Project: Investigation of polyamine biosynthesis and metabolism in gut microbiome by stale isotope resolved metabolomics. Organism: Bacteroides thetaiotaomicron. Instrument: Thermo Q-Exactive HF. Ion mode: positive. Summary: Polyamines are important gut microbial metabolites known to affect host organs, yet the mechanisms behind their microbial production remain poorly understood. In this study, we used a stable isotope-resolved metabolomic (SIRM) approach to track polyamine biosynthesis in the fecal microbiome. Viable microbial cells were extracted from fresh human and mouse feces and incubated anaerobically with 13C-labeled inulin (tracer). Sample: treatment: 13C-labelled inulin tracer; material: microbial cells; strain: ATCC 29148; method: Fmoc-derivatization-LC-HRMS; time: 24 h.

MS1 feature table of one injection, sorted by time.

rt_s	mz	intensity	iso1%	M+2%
981	528.499	1.1e6	-	-
981	125.090	1.0e6	-	-
981	112.087	2.7e6	-	-
982	518.324	1.4e6	-	-
983	111.021	5.3e6	-	-
983	452.316	4.2e6	33	5
983	130.159	3.6e6	-	-
983	122.072	3.0e6	-	-
983	256.263	1.8e6	-	-
983	497.346	1.1e6	-	-
983	298.311	1.1e6	27	-
983	111.092	2.5e6	-	-
984	123.079	3.5e6	-	-
986	111.092	2.7e6	-	-
986	99.056	2.0e6	-	-
987	110.072	4.2e6	-	-
989	87.092	2.3e6	-	-
990	87.092	1.9e6	-	-
992	83.061	6.5e6	-	-
992	111.021	4.0e6	-	-
993	401.217	8.7e5	-	-
995	94.046	6.5e6	-	-
995	83.038	1.0e6	-	-
997	187.057	8.4e5	-	-
997	99.513	3.3e6	-	-
997	404.755	2.9e6	65	-
997	130.159	2.8e6	-	-
997	84.960	2.7e6	-	-
997	97.992	2.5e6	-	-
997	319.336	9.0e5	-	-
997	393.247	8.2e5	25	-
999	81.521	7.8e6	-	-
1000	99.513	4.3e6	-	-
1000	100.510	1.9e6	-	-
1000	88.024	1.7e6	-	-
1000	91.543	3.6e6	-	-
1000	380.723	7.3e5	-	-
1001	146.030	1.2e6	-	-
1001	95.044	3.4e6	-	-
1001	124.041	2.6e6	-	-
1001	208.154	2.1e6	-	-
1001	701.410	1.8e6	-	-
1001	173.067	1.6e6	-	-
1001	293.172	1.2e6	-	-
1002	272.659	1.1e6	33	-
1002	371.718	8.0e5	-	-
1003	82.014	4.7e6	-	-
1003	162.007	3.4e6	-	-
1003	88.024	2.5e6	-	-
1003	128.019	2.4e6	13	19
1003	110.009	2.2e6	-	-
1003	293.107	1.8e6	41	-
1003	223.177	1.3e6	34	-
1003	216.951	1.1e6	-	-
1003	84.012	8.9e5	-	-
1003	286.099	8.7e5	-	-
1003	358.734	8.0e5	-	-
1003	279.666	7.8e5	56	-
1003	358.233	7.4e5	-	-
1003	83.038	4.2e6	-	-
1003	140.002	2.4e6	-	-
1003	172.028	1.2e6	-	-
1003	219.648	1.2e6	22	-
1004	155.505	6.5e6	-	-
1004	239.967	4.1e6	13	14
1004	113.547	3.4e6	-	-
1004	94.546	3.3e6	-	-
1004	147.516	3.3e6	-	-
1004	280.993	2.5e6	-	-
1004	91.025	2.4e6	-	-
1004	102.533	2.4e6	-	-
1004	82.023	2.2e6	-	-
1004	131.055	2.1e6	-	-
1004	94.547	2.1e6	-	-
1004	441.289	1.7e6	28	-
1004	171.006	1.5e6	-	-
1004	225.055	1.2e6	-	-
1004	209.161	1.2e6	25	-
1004	412.744	1.1e6	60	-
1004	208.655	9.9e5	-	-
1004	544.319	8.4e5	-	-
1004	83.518	7.4e5	-	-
1004	100.033	7.0e6	-	-
1004	111.541	6.2e6	-	-
1004	273.955	6.1e6	-	-
1004	83.536	4.2e6	-	-
1004	232.928	4.1e6	-	-
1004	169.046	3.8e6	10	-
1004	112.018	3.7e6	-	-
1004	83.039	3.6e6	-	-
1004	257.977	3.4e6	-	-
1004	296.971	3.2e6	10	-
1004	184.986	2.3e6	-	-
1004	141.051	2.3e6	-	-
1004	164.067	2.1e6	13	-
1004	181.029	1.6e6	-	-
1004	208.040	1.3e6	-	-
1004	186.981	1.1e6	-	-
1004	385.902	1.1e6	-	-
1004	379.318	9.8e5	-	-
1004	111.538	9.6e5	-	-
1004	203.034	9.3e5	-	-
1004	344.876	8.9e5	-	-
1004	250.939	8.9e5	-	-
1004	154.005	8.8e5	-	-
1004	238.943	7.8e5	-	-
1005	139.988	6.2e6	5	36
1005	129.979	2.0e6	-	-
1005	112.979	1.4e6	-	-
1005	243.690	1.4e6	24	-
1005	103.051	1.3e6	-	-
1005	136.008	1.3e6	-	-
1005	184.028	1.1e6	-	-
1005	128.552	9.3e5	-	-
1005	240.162	9.1e5	-	-
1005	111.522	8.6e5	-	-
1005	116.002	8.3e5	-	-
1005	153.002	8.0e5	-	-
1005	310.732	7.8e5	64	-
1005	120.045	1.3e6	-	-
1005	134.992	1.1e6	-	-
1007	90.530	1.3e6	-	-
1007	271.917	9.9e5	-	-
1007	113.500	9.7e5	-	-
1007	362.886	8.8e5	-	-
1008	114.498	7.0e6	-	-
1008	104.031	4.1e6	-	-
1008	83.536	4.1e6	-	-
1008	119.547	3.6e6	-	-
1008	90.523	1.5e6	-	-
1008	91.524	1.4e6	-	-
1008	103.032	1.1e6	-	-
1008	213.055	1.1e6	-	-
1008	279.911	4.6e6	-	-
1008	118.984	3.8e6	-	-
1008	173.929	2.0e6	-	-
1008	113.036	1.9e6	-	-
1008	125.055	1.5e6	-	-
1008	100.530	1.2e6	-	-
1008	220.070	7.5e5	-	-
1009	79.019	4.6e6	-	-
1009	108.537	3.9e6	-	-
1009	281.908	2.7e6	19	-
1009	123.503	2.3e6	-	-
1009	297.921	1.4e6	-	-
1009	132.903	1.2e6	-	-
1009	138.997	8.1e5	-	-
1009	102.990	2.1e6	-	-
1009	100.030	1.4e6	-	-
1009	395.293	1.1e6	28	-
1009	256.895	8.8e5	-	-
1009	111.995	8.1e5	-	-
1010	118.087	2.6e6	-	-
1010	173.982	3.0e6	15	64
1010	126.006	2.8e6	-	-
1010	194.975	2.5e6	-	-
1010	283.906	2.0e6	-	-
1010	105.493	1.9e6	-	-
1010	93.504	1.5e6	-	-
1010	162.985	1.5e6	-	-
1010	320.937	1.3e6	-	-
1010	213.011	1.0e6	-	-
1010	156.991	9.1e5	-	-
1010	94.503	8.8e5	-	-
1010	103.011	8.4e5	-	-
1010	156.042	8.4e5	-	-
1010	164.981	8.1e5	-	-
1011	104.507	5.4e6	-	-
1011	83.039	1.3e6	-	-
1011	115.964	8.7e5	-	-
1011	135.011	7.9e5	-	-
1011	145.986	7.5e5	-	-
1011	132.955	1.0e6	-	-
1011	238.884	1.0e6	-	-
1012	103.508	7.0e6	-	-
1012	171.985	5.1e6	-	-
1012	127.989	4.3e6	-	-
1012	113.964	4.1e6	-	-
1012	123.955	1.2e6	-	-
1012	309.948	1.1e6	-	-
1012	104.009	1.0e6	-	-
1012	208.955	3.0e6	-	-
1012	130.958	1.6e6	-	-
1012	167.963	1.0e6	-	-
1013	104.507	4.9e6	-	-
1013	114.017	4.7e6	-	-
1013	109.979	3.9e6	-	-
1013	190.944	2.6e6	-	-
1013	203.976	2.4e6	-	-
1013	89.466	2.4e6	-	-
1013	215.994	2.1e6	15	-
1013	125.954	9.5e5	-	-
1013	181.903	8.8e5	-	-
1013	105.963	8.8e5	-	-
1014	146.980	6.9e6	-	-
1014	190.979	6.4e6	7	59
1014	130.492	6.3e6	-	-
1014	223.929	2.1e6	-	-
1014	116.015	2.0e6	-	-
1014	138.497	1.4e6	-	-
1014	272.998	1.0e6	-	-
1014	137.997	9.5e5	-	-
1014	259.966	8.8e5	-	-
1014	117.484	8.7e5	-	-
1014	249.982	1.8e6	-	-
1014	103.956	1.2e6	-	-
1015	138.998	1.9e6	-	-
1015	143.032	9.3e5	-	-
1015	180.990	8.0e5	-	-
1015	127.989	4.9e6	15	-
1015	139.999	1.0e6	-	-
1016	113.964	4.8e6	-	-
1016	151.005	3.1e6	-	-
1016	115.016	2.8e6	-	-
1016	121.065	1.3e6	-	-
1016	99.014	9.3e5	-	-
1016	224.128	1.0e6	-	-
1016	109.479	8.1e5	-	-
1017	104.009	1.1e6	-	-
1017	182.902	4.2e6	-	-
1017	255.937	3.1e6	-	-
1017	118.484	1.5e6	-	-
1017	117.984	1.2e6	-	-
1018	257.934	1.7e6	-	-
1018	113.964	5.0e6	-	-
1018	121.958	1.9e6	-	-
1018	148.502	1.7e6	-	-
1018	173.030	1.6e6	-	-
1018	259.933	1.0e6	-	-
1019	179.061	2.7e6	-	-
1020	179.990	2.2e6	-	-
1020	154.908	1.9e6	-	-
1020	235.993	1.7e6	-	-
1020	143.033	1.3e6	-	-
1020	221.017	1.2e6	-	-
1021	113.964	5.5e6	-	-
1021	200.033	1.1e6	-	-
1021	263.988	1.0e6	-	-
1021	196.962	8.2e5	-	-
1022	89.466	3.1e6	-	-
1022	150.014	1.1e6	-	-
1022	99.014	8.8e5	-	-
1023	138.034	1.9e6	-	-
1023	328.946	1.2e6	-	-
1024	127.989	5.0e6	-	-
1024	116.977	1.4e6	-	-
1024	127.490	9.1e5	-	-
1024	171.035	6.7e6	-	-
1024	130.492	4.3e6	-	-
1024	201.082	1.1e6	-	-
1024	139.999	8.8e5	-	-
1024	183.510	8.4e5	-	-
1024	189.082	7.5e5	-	-
1025	196.998	2.0e6	-	-
1025	144.037	1.8e6	-	-
1025	138.998	1.5e6	-	-
1025	127.045	1.1e6	-	-
1026	136.995	1.0e6	-	-
1026	143.033	1.5e6	-	-
1026	157.995	7.5e5	-	-
1027	110.020	6.1e6	-	-
1027	171.993	2.1e6	-	-
1027	101.079	1.9e6	-	-
1027	194.975	1.3e6	-	-
1028	88.024	1.4e6	-	-
1028	132.004	1.3e6	-	-
1029	159.006	4.9e6	-	-
1029	84.960	4.5e6	-	-
1029	106.992	2.9e6	-	-
1029	122.019	1.9e6	-	-
1031	118.087	2.3e6	-	-
1031	110.522	7.6e5	-	-
1031	118.984	4.5e6	-	-
1031	97.992	2.6e6	-	-
1031	143.042	2.1e6	-	-
1031	250.956	1.5e6	-	-
1031	162.996	1.0e6	-	-
1031	107.476	7.7e5	-	-
1032	84.960	4.5e6	-	-
1032	88.024	1.4e6	-	-
1032	111.969	8.2e5	-	-
1033	110.021	4.8e6	-	-
1034	139.497	4.6e6	-	-
1034	172.001	2.1e6	-	-
1034	143.046	1.0e6	-	-
1034	173.910	9.0e5	-	-
1034	110.020	7.0e6	-	-
1034	106.992	3.2e6	-	-
1034	338.342	7.9e5	-	-
1035	88.024	1.1e6	-	-
1035	155.900	9.0e5	-	-
1036	160.007	9.9e5	-	-
1036	154.990	6.8e6	-	-
1036	103.508	2.1e6	-	-
1036	242.932	1.0e6	-	-
1037	139.497	4.0e6	-	-
1037	84.960	3.9e6	-	-
1038	130.967	1.7e6	-	-
1038	99.014	1.2e6	-	-
1038	157.997	1.1e6	-	-
1039	131.974	1.4e6	-	-
1040	89.466	1.7e6	-	-
1042	110.020	7.7e6	-	-
1042	102.034	6.5e6	-	-
1042	82.538	4.6e6	-	-
1042	182.985	3.7e6	-	-
1042	247.943	3.1e6	-	-
1042	141.959	2.9e6	-	-
1042	89.507	1.5e6	-	-
1042	139.497	3.0e6	-	-
1043	97.515	1.3e6	-	-
1044	110.020	6.7e6	-	-
1045	88.024	1.0e6	-	-
1047	84.960	3.4e6	-	-
1048	88.024	1.1e6	-	-
1048	159.969	1.2e6	-	-
1050	154.990	3.9e6	-	-
1050	97.515	1.1e6	-	-
1050	111.039	3.8e6	-	-
1050	94.046	2.0e6	-	-
1051	125.986	7.2e6	-	-
1051	154.990	4.9e6	-	-
1051	118.984	2.5e6	-	-
1053	162.998	9.7e5	-	-
1054	84.960	3.5e6	-	-
1054	118.984	2.2e6	-	-
1054	97.008	2.2e6	-	-
1054	118.087	1.9e6	-	-
1055	139.982	1.3e6	-	-
1055	88.024	1.0e6	-	-
1057	97.008	2.2e6	-	-
1059	78.998	2.6e6	-	-
1060	88.024	8.2e5	-	-
1061	94.046	9.6e5	-	-
1062	125.986	5.8e6	-	-
1062	110.020	3.2e6	-	-
1062	82.538	2.9e6	-	-
1067	84.960	2.9e6	-	-
1069	125.986	5.6e6	-	-
1071	110.020	1.8e6	-	-
1071	139.982	1.5e6	-	-
1072	99.532	6.0e6	-	-
1072	125.986	5.0e6	-	-
1073	78.998	2.7e6	-	-
1074	97.008	3.1e6	-	-
1076	125.986	4.8e6	-	-
1076	84.960	2.8e6	-	-
1077	78.998	2.6e6	-	-
1077	97.008	3.1e6	-	-
1077	101.079	1.6e6	-	-
1078	98.512	7.4e6	-	-
1079	90.526	6.3e6	-	-
1079	99.532	5.9e6	-	-
1079	84.960	3.1e6	-	-
1079	118.984	1.2e6	-	-
1080	125.986	4.9e6	-	-
1083	90.526	6.4e6	-	-
1085	78.998	2.8e6	-	-
1086	125.986	4.6e6	-	-
1086	127.989	1.0e6	-	-
1087	130.159	1.8e6	-	-
1090	90.526	6.0e6	-	-
1091	101.079	1.6e6	-	-
1092	84.960	3.2e6	-	-
1093	78.998	2.8e6	-	-
1095	98.512	6.1e6	-	-
1095	125.986	4.7e6	-	-
1095	88.024	1.1e6	-	-
1096	97.008	3.2e6	-	-
1099	148.019	7.1e6	-	-
1099	90.526	6.8e6	-	-
1099	99.532	5.6e6	-	-
1099	125.986	5.0e6	-	-
1099	84.960	3.0e6	-	-
1099	127.989	9.7e5	-	-
1099	110.020	1.3e6	-	-
1101	130.159	1.6e6	-	-
1103	98.512	5.2e6	-	-
1103	78.998	2.8e6	-	-
1103	90.526	5.7e6	-	-
1105	130.967	9.8e5	-	-
1106	106.992	2.0e6	-	-
1111	90.526	5.7e6	-	-
1111	99.532	5.5e6	-	-
1111	84.960	2.9e6	-	-
1113	125.986	4.7e6	-	-
1113	99.532	4.5e6	-	-
1113	98.513	4.2e6	-	-
1113	97.008	3.2e6	-	-
1113	78.998	2.6e6	-	-
1115	90.526	5.7e6	-	-
1115	99.532	5.0e6	-	-
1115	98.512	4.2e6	-	-
1117	90.526	7.1e6	-	-
1118	148.019	6.1e6	-	-
1120	98.512	4.4e6	-	-
1120	99.532	4.8e6	-	-
1122	84.960	2.9e6	-	-
1122	78.998	2.6e6	-	-
1124	148.019	6.3e6	-	-
